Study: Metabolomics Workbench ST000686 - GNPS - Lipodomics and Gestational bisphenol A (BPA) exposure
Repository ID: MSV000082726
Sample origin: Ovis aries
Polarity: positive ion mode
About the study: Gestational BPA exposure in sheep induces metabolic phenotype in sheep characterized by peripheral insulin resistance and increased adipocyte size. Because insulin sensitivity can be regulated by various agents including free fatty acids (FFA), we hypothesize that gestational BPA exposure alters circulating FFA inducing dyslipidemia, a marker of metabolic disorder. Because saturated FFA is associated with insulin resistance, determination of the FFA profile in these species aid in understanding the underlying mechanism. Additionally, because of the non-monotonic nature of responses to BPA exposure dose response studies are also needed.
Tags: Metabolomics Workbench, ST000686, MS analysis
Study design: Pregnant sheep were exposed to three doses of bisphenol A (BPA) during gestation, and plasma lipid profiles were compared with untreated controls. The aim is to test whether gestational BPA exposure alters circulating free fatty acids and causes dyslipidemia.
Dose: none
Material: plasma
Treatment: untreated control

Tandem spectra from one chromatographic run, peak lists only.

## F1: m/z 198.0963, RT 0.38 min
80.948 (60), 80.957 (16), 82.947 (28), 85.035 (16), 96.927 (17), 98.922 (88), 109.026 (18), 112.899 (18), 114.892 (69), 116.891 (100), 140.067 (40), 145.045 (42), 153.065 (32), 154.082 (21), 156.080 (22), 156.878 (95), 181.026 (81), 181.059 (52)

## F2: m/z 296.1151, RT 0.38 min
96.923 (16), 98.918 (15), 104.107 (9), 112.895 (11), 114.892 (100), 116.891 (88), 136.944 (8), 138.938 (28), 140.937 (4), 149.024 (12), 156.880 (4), 184.017 (4), 214.837 (11), 214.961 (4), 236.038 (6), 236.879 (10), 236.992 (13), 238.878 (21)

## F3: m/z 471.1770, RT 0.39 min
112.896 (7), 136.939 (100), 150.976 (2), 166.949 (4), 218.942 (70), 219.945 (2), 234.917 (6), 270.828 (2), 290.905 (55), 299.004 (3), 306.912 (3), 307.034 (6), 307.088 (7), 314.984 (3), 371.157 (7), 372.910 (11), 373.034 (2), 388.887 (15)

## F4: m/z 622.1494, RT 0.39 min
112.896 (57), 114.893 (33), 136.939 (30), 268.831 (26), 270.828 (45), 276.901 (39), 278.898 (23), 292.875 (92), 294.872 (56), 426.763 (38), 440.908 (20), 442.738 (27), 456.879 (23), 458.879 (23), 523.912 (26), 524.742 (100), 524.904 (20), 539.892 (23)

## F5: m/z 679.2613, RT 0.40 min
112.895 (47), 136.939 (83), 218.943 (58), 220.941 (33), 234.917 (37), 268.997 (37), 276.902 (35), 292.875 (64), 294.873 (37), 300.946 (41), 316.919 (78), 318.919 (75), 433.001 (55), 482.925 (58), 498.898 (59), 515.009 (61), 580.901 (100), 581.902 (64)

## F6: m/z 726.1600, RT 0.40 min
112.896 (17), 136.940 (20), 234.916 (17), 268.830 (25), 292.875 (100), 294.873 (19), 300.946 (33), 316.920 (19), 448.811 (43), 464.784 (18), 464.950 (25), 472.855 (18), 530.814 (35), 546.789 (55), 546.956 (26), 562.928 (35), 570.836 (18), 628.790 (55)

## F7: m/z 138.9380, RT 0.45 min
94.929 (29), 138.938 (100)

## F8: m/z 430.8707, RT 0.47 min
119.085 (4), 135.081 (1), 136.940 (87), 176.875 (2), 234.173 (1), 234.916 (100), 235.055 (1), 251.029 (4), 332.895 (68), 333.091 (1), 333.122 (2), 349.123 (2), 430.872 (10)

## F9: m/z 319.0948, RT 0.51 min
94.930 (12), 130.087 (2), 131.095 (3), 136.940 (29), 138.937 (47), 160.899 (4), 176.875 (5), 176.927 (2), 218.941 (13), 220.941 (18), 220.956 (2), 234.916 (2), 236.914 (12), 236.935 (3), 258.021 (2), 274.909 (9), 301.215 (3), 319.094 (100)

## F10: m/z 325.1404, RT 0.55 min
69.072 (3), 121.064 (3), 135.081 (3), 141.075 (3), 144.929 (14), 160.901 (40), 193.120 (5), 209.117 (4), 229.190 (4), 233.082 (16), 237.116 (8), 279.128 (11), 289.180 (12), 289.252 (8), 293.171 (7), 307.155 (9), 307.188 (3), 325.141 (100)

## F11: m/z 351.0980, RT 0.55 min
104.992 (5), 119.086 (3), 136.941 (5), 186.995 (3), 268.997 (6), 307.204 (5), 333.171 (7), 333.197 (4), 333.219 (2), 351.098 (100)

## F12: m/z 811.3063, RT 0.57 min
397.160 (2), 397.199 (7), 425.135 (100), 437.202 (3), 453.166 (36), 455.171 (6), 811.313 (4)

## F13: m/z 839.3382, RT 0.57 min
425.136 (32), 453.167 (100), 839.339 (10)

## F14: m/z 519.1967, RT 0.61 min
437.193 (100), 453.171 (1), 459.176 (3), 519.193 (11)

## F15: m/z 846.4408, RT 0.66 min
119.086 (14), 135.081 (4), 281.139 (7), 295.118 (2), 397.200 (2), 415.212 (100), 432.238 (46), 846.442 (17)

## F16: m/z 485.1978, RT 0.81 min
71.064 (3), 88.075 (4), 88.112 (7), 89.116 (3), 100.112 (3), 119.087 (3), 133.064 (2), 425.139 (3), 453.163 (3), 485.192 (100)

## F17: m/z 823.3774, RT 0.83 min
409.174 (22), 437.193 (100), 453.166 (2), 454.169 (1), 455.167 (2), 823.379 (43)

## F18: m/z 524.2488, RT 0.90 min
165.029 (2), 175.016 (1), 275.070 (2), 321.030 (2), 331.132 (13), 339.041 (2), 366.137 (1), 377.091 (7), 387.193 (9), 395.102 (17), 433.153 (8), 449.720 (1), 451.166 (100), 507.229 (6)

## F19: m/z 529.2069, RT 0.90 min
409.176 (22), 473.146 (100), 529.209 (54)

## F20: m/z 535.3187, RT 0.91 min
88.112 (1), 100.113 (1), 101.116 (1), 256.963 (1), 259.100 (1), 307.111 (1), 363.171 (1), 419.236 (2), 433.258 (1), 437.164 (2), 437.193 (5), 453.167 (47), 475.150 (11), 475.293 (3), 475.350 (1), 533.607 (1), 535.324 (100)

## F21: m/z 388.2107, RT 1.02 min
88.115 (10), 100.112 (4), 111.044 (5), 129.054 (16), 147.068 (4), 163.074 (10), 175.015 (21), 217.156 (5), 241.178 (10), 259.072 (9), 303.195 (5), 315.136 (57), 343.158 (5), 353.275 (8), 371.197 (100), 371.278 (17), 371.315 (24), 388.210 (67)

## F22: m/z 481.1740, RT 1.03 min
83.050 (2), 147.116 (2), 165.032 (4), 175.014 (1), 181.026 (1), 195.042 (14), 227.046 (2), 257.062 (3), 283.117 (2), 313.120 (7), 369.055 (5), 369.185 (2), 399.159 (2), 421.177 (2), 421.211 (2), 421.221 (7), 425.113 (53), 481.177 (100)

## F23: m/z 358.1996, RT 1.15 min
57.077 (9), 149.022 (18), 167.086 (15), 205.082 (10), 256.964 (99), 263.238 (12), 277.183 (21), 281.251 (13), 298.952 (11), 309.207 (11), 309.244 (61), 313.141 (10), 323.261 (15), 341.093 (100), 341.237 (13), 341.267 (20), 341.307 (14), 358.202 (65)

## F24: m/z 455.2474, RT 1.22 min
59.062 (25), 95.089 (3), 119.086 (66), 159.118 (3), 254.819 (2), 256.216 (6), 297.180 (4), 356.216 (6), 366.323 (69), 383.336 (3), 384.336 (47), 395.152 (4), 395.271 (6), 402.341 (5), 420.358 (8), 437.337 (3), 438.351 (9), 455.243 (100)

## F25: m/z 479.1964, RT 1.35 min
83.051 (5), 88.113 (1), 117.008 (4), 127.016 (4), 147.019 (5), 179.048 (3), 209.057 (3), 211.055 (2), 273.029 (30), 338.278 (20), 353.183 (2), 419.185 (16), 419.212 (6), 461.278 (10), 479.195 (100)

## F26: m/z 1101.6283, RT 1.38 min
499.223 (2), 523.221 (2), 542.320 (1), 558.297 (14), 582.296 (15), 1061.654 (1), 1098.043 (1), 1101.629 (100)

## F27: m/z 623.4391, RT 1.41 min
104.108 (15), 323.197 (5), 345.241 (1), 497.189 (1), 542.320 (1), 566.319 (1), 623.438 (100)

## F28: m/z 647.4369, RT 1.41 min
60.085 (1), 104.108 (18), 105.113 (1), 119.087 (1), 177.111 (1), 179.118 (1), 323.196 (2), 347.198 (3), 413.196 (1), 414.203 (2), 461.289 (3), 462.284 (5), 521.341 (1), 587.292 (1), 592.341 (2), 630.452 (2), 647.437 (100)

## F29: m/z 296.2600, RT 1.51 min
59.062 (2), 67.053 (2), 87.048 (3), 88.078 (3), 95.083 (3), 121.029 (10), 133.063 (2), 136.121 (2), 149.023 (100), 184.018 (7), 194.961 (3), 205.086 (15), 240.087 (14), 264.228 (3), 279.159 (8), 279.179 (2), 279.230 (12), 296.259 (42)

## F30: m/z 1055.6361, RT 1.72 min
475.223 (2), 501.238 (2), 518.322 (1), 534.295 (16), 560.311 (17), 1055.644 (100)

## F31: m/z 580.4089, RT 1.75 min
104.106 (3), 125.001 (2), 184.074 (29), 301.139 (2), 302.143 (1), 339.289 (2), 497.096 (1), 504.343 (7), 521.270 (2), 522.328 (2), 522.355 (100), 539.134 (3), 550.166 (1), 580.408 (12)

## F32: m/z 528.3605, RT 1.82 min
104.108 (6), 131.007 (1), 161.019 (3), 184.074 (2), 289.274 (1), 316.950 (1), 339.290 (4), 345.300 (2), 425.266 (5), 469.290 (44), 473.126 (1), 478.331 (2), 487.202 (5), 498.784 (2), 499.289 (1), 504.349 (1), 526.662 (2), 528.363 (100)

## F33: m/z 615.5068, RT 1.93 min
89.061 (18), 90.064 (3), 133.086 (40), 134.089 (10), 177.112 (21), 178.115 (7), 221.138 (7), 222.142 (3), 265.164 (3), 327.201 (4), 328.206 (3), 371.228 (5), 372.231 (4), 415.254 (77), 416.258 (100), 533.341 (4), 598.461 (20), 613.509 (4)

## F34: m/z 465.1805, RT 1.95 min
83.050 (2), 112.999 (9), 117.010 (5), 129.010 (1), 147.019 (9), 165.031 (5), 195.041 (15), 213.052 (44), 220.124 (2), 235.147 (4), 237.165 (2), 259.012 (56), 283.175 (3), 307.187 (2), 405.171 (2), 409.116 (6), 447.175 (3), 465.179 (100)

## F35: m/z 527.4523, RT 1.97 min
89.060 (20), 90.064 (3), 133.086 (42), 134.089 (11), 177.112 (19), 178.115 (7), 221.137 (5), 222.140 (2), 239.149 (4), 240.152 (2), 283.175 (4), 284.179 (3), 327.201 (96), 328.205 (100), 468.291 (2), 510.187 (2), 510.409 (29), 525.742 (3)

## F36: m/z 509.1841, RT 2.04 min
104.108 (3), 133.085 (2), 147.116 (2), 159.079 (5), 177.112 (3), 184.074 (8), 223.051 (24), 241.062 (7), 297.124 (2), 321.027 (4), 327.200 (5), 389.195 (10), 397.063 (8), 451.221 (2), 453.122 (36), 467.211 (3), 492.350 (7), 509.184 (100)

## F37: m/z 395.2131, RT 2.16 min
89.061 (19), 90.065 (4), 133.086 (22), 134.090 (10), 151.097 (4), 177.111 (10), 178.116 (4), 195.122 (100), 196.126 (54), 295.190 (4), 313.167 (8), 335.162 (2), 337.165 (2), 353.189 (7), 354.193 (6), 363.290 (4), 377.327 (4), 378.330 (75)

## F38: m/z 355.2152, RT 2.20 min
295.194 (100), 313.205 (35), 331.217 (3), 355.217 (9)

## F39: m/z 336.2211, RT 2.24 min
71.953 (1), 88.075 (1), 89.060 (1), 193.126 (2), 295.194 (100), 313.205 (31), 319.298 (3), 331.211 (2), 336.222 (6)

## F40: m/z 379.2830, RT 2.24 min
94.076 (3), 100.114 (15), 101.114 (5), 159.115 (4), 165.069 (4), 197.126 (6), 219.176 (3), 232.078 (5), 249.056 (21), 278.906 (7), 287.233 (6), 303.901 (5), 305.118 (5), 319.193 (47), 319.266 (15), 337.206 (11), 347.257 (3), 379.281 (100)

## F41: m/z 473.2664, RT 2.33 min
59.064 (36), 149.023 (12), 295.190 (9), 353.236 (5), 413.266 (23), 443.754 (3), 473.263 (100)

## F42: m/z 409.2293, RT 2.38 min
95.088 (3), 149.029 (1), 150.026 (5), 151.146 (3), 153.053 (4), 195.122 (7), 196.130 (7), 321.209 (9), 327.226 (100), 332.151 (2), 377.255 (2), 377.299 (27), 391.358 (4), 392.351 (17), 409.227 (56)

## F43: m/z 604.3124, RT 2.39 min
104.108 (6), 146.981 (2), 321.210 (28), 322.213 (25), 339.220 (8), 340.224 (7), 341.306 (2), 487.278 (45), 544.606 (1), 546.352 (88), 589.430 (13), 604.312 (100)

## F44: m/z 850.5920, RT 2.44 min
104.108 (2), 465.236 (17), 487.280 (13), 546.353 (65), 562.319 (1), 568.335 (8), 844.570 (1), 850.591 (100)

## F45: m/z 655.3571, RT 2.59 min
337.025 (2), 338.028 (1), 393.088 (3), 394.091 (2), 469.118 (1), 470.121 (2), 525.181 (5), 526.184 (12), 581.243 (10), 582.246 (39), 637.305 (3), 638.308 (100), 639.313 (1)

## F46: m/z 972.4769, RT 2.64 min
525.180 (2), 581.242 (14), 582.246 (2), 637.305 (100), 638.309 (20), 654.331 (24), 655.335 (5), 972.482 (13)

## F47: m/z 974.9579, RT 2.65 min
525.180 (2), 581.243 (12), 582.246 (2), 637.305 (100), 638.308 (19), 639.312 (2), 654.332 (16), 655.335 (3), 659.287 (72), 660.290 (12), 966.445 (3), 966.947 (3), 974.959 (62)

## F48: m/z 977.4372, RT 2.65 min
659.288 (100), 659.789 (3), 660.292 (21), 977.438 (66)

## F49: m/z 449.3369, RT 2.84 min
59.062 (100), 81.069 (2), 88.111 (2), 109.104 (2), 151.035 (1), 225.162 (2), 277.217 (3), 388.936 (4), 389.262 (4), 391.219 (5), 413.793 (3), 414.300 (2), 417.336 (2), 431.307 (5), 431.343 (5), 431.364 (2), 431.386 (3), 432.336 (1)

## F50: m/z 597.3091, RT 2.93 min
59.063 (12), 403.208 (1), 455.104 (1), 455.135 (14), 473.149 (1), 493.246 (1), 537.279 (6), 595.396 (2), 597.308 (100)

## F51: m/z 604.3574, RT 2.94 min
74.098 (32), 88.113 (2), 104.107 (3), 119.094 (1), 386.171 (1), 397.204 (2), 441.327 (6), 487.278 (7), 487.290 (1), 531.276 (3), 544.246 (2), 546.288 (3), 546.347 (10), 548.363 (2), 604.361 (100)

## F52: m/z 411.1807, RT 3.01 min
81.071 (6), 111.046 (5), 133.065 (100), 135.081 (5), 137.096 (6), 137.965 (6), 151.075 (5), 184.070 (6), 251.194 (9), 261.113 (13), 277.102 (7), 329.244 (16), 347.299 (8), 351.292 (5), 361.315 (12), 379.328 (16), 393.337 (5), 411.176 (64)

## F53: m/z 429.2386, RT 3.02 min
59.062 (2), 81.034 (1), 88.112 (2), 89.117 (2), 127.038 (3), 133.064 (1), 223.089 (1), 266.910 (2), 267.266 (1), 309.209 (6), 310.278 (3), 327.224 (3), 347.288 (5), 351.290 (2), 380.323 (4), 411.280 (2), 411.314 (13), 429.240 (100)

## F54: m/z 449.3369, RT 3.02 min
59.062 (100), 239.150 (4), 328.960 (5), 367.284 (9), 369.287 (2), 375.284 (4), 389.196 (1), 389.252 (22), 407.055 (3), 407.272 (6), 431.339 (7), 431.358 (1), 431.384 (15)

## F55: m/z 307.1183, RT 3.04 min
83.048 (11), 95.088 (6), 98.978 (10), 111.045 (10), 133.064 (93), 135.081 (8), 149.024 (4), 161.129 (12), 163.034 (17), 221.001 (5), 247.011 (10), 290.274 (11), 307.117 (100)

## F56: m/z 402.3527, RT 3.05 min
57.072 (3), 81.068 (2), 88.114 (2), 113.059 (2), 127.111 (2), 129.053 (2), 174.148 (7), 211.205 (3), 225.222 (2), 269.249 (21), 283.264 (20), 293.251 (2), 340.358 (4), 342.097 (7), 367.280 (4), 385.207 (4), 385.330 (7), 402.357 (100)

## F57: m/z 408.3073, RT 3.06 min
81.020 (12), 149.023 (28), 164.104 (6), 167.033 (5), 178.121 (6), 192.136 (7), 195.122 (15), 206.151 (11), 220.166 (6), 221.175 (71), 236.164 (5), 250.177 (100), 266.172 (31), 362.302 (26), 391.282 (8), 391.340 (13), 406.292 (18), 408.310 (88)

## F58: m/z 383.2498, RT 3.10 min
301.141 (3), 323.225 (100), 341.236 (32), 359.247 (3), 383.254 (21)

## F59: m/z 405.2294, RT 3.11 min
71.086 (1), 89.062 (1), 323.226 (45), 327.287 (2), 341.235 (14), 345.213 (5), 359.248 (2), 364.248 (5), 382.261 (1), 387.068 (1), 405.227 (100)

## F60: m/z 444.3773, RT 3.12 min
59.062 (1), 309.210 (4), 310.214 (10), 311.296 (1), 323.226 (33), 324.230 (100), 327.221 (1), 328.224 (3), 341.236 (13), 342.240 (36), 360.251 (3), 363.295 (2), 384.252 (12), 384.285 (9), 402.262 (2), 402.296 (1), 427.375 (1), 444.376 (3)

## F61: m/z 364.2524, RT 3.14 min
57.072 (2), 69.070 (2), 95.085 (2), 99.116 (2), 151.097 (2), 253.250 (4), 254.257 (3), 255.258 (8), 273.271 (5), 322.198 (1), 323.197 (2), 323.226 (100), 327.288 (5), 329.296 (50), 340.135 (2), 341.236 (48), 347.308 (34), 364.252 (4)

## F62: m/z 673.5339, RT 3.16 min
329.243 (100), 367.282 (15), 389.264 (6), 613.502 (3), 671.368 (1), 673.538 (45)

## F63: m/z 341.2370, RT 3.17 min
83.089 (3), 85.065 (2), 109.100 (2), 135.114 (2), 161.135 (3), 181.059 (2), 197.086 (3), 229.041 (2), 267.240 (2), 281.246 (3), 291.266 (3), 295.301 (3), 296.297 (26), 301.139 (6), 309.277 (4), 323.225 (100), 324.324 (3), 341.237 (30)

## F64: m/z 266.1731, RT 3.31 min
88.113 (1), 101.060 (2), 121.028 (2), 122.030 (1), 149.023 (30), 150.027 (44), 164.950 (1), 164.955 (2), 184.970 (1), 191.071 (3), 192.087 (1), 192.959 (1), 205.082 (1), 206.086 (4), 220.166 (1), 224.092 (1), 231.160 (1), 266.173 (100)

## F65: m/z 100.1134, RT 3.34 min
53.041 (6), 53.051 (2), 55.057 (100), 56.060 (1), 58.073 (1), 59.065 (2), 67.060 (2), 83.088 (68), 100.113 (34)

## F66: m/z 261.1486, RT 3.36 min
88.114 (10), 98.976 (100), 99.982 (37), 116.985 (3), 140.003 (9), 158.993 (3), 159.005 (10), 159.034 (8), 160.001 (13), 160.036 (30), 178.046 (7)

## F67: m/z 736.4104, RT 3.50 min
100.112 (11), 219.177 (1), 282.107 (1), 581.273 (1), 637.318 (3), 637.340 (27), 676.157 (1), 734.077 (10), 736.412 (100)

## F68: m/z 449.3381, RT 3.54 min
59.063 (100), 135.115 (2), 250.175 (3), 393.081 (2), 449.337 (70)

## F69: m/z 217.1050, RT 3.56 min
55.056 (1), 74.932 (1), 96.994 (1), 98.976 (12), 155.068 (4), 157.019 (5), 173.082 (2), 175.089 (1), 175.119 (1), 217.104 (100)

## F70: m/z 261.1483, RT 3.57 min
56.971 (5), 57.074 (5), 71.953 (8), 98.976 (100), 99.980 (43), 129.055 (14), 140.002 (35), 141.005 (31), 159.033 (50), 160.034 (38), 177.044 (17), 178.957 (6), 200.058 (11), 201.030 (12), 201.061 (53), 201.093 (8), 218.185 (7), 220.095 (20)

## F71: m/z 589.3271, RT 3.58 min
59.063 (19), 88.112 (1), 100.113 (1), 243.100 (1), 383.241 (1), 413.260 (1), 425.328 (1), 529.196 (1), 557.421 (1), 589.327 (100)

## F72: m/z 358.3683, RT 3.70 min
57.073 (2), 59.069 (1), 88.075 (2), 152.059 (1), 154.933 (1), 172.947 (3), 229.043 (1), 256.965 (8), 269.245 (1), 291.269 (1), 298.309 (10), 309.276 (1), 340.362 (3), 341.092 (14), 341.298 (5), 341.317 (2), 342.087 (4), 358.367 (100)

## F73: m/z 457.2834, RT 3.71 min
88.111 (3), 155.034 (4), 285.167 (9), 289.096 (2), 323.226 (63), 337.241 (39), 341.239 (23), 345.159 (14), 345.181 (5), 355.252 (20), 373.264 (3), 383.181 (3), 397.261 (19), 397.295 (18), 401.225 (52), 408.358 (4), 415.309 (4), 457.283 (100)

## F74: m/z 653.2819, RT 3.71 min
262.985 (1), 273.033 (1), 329.099 (2), 353.003 (2), 369.184 (1), 409.063 (6), 413.267 (3), 485.104 (3), 524.203 (3), 532.931 (1), 541.159 (16), 580.267 (5), 597.222 (38), 636.330 (16), 651.200 (2), 653.283 (100)
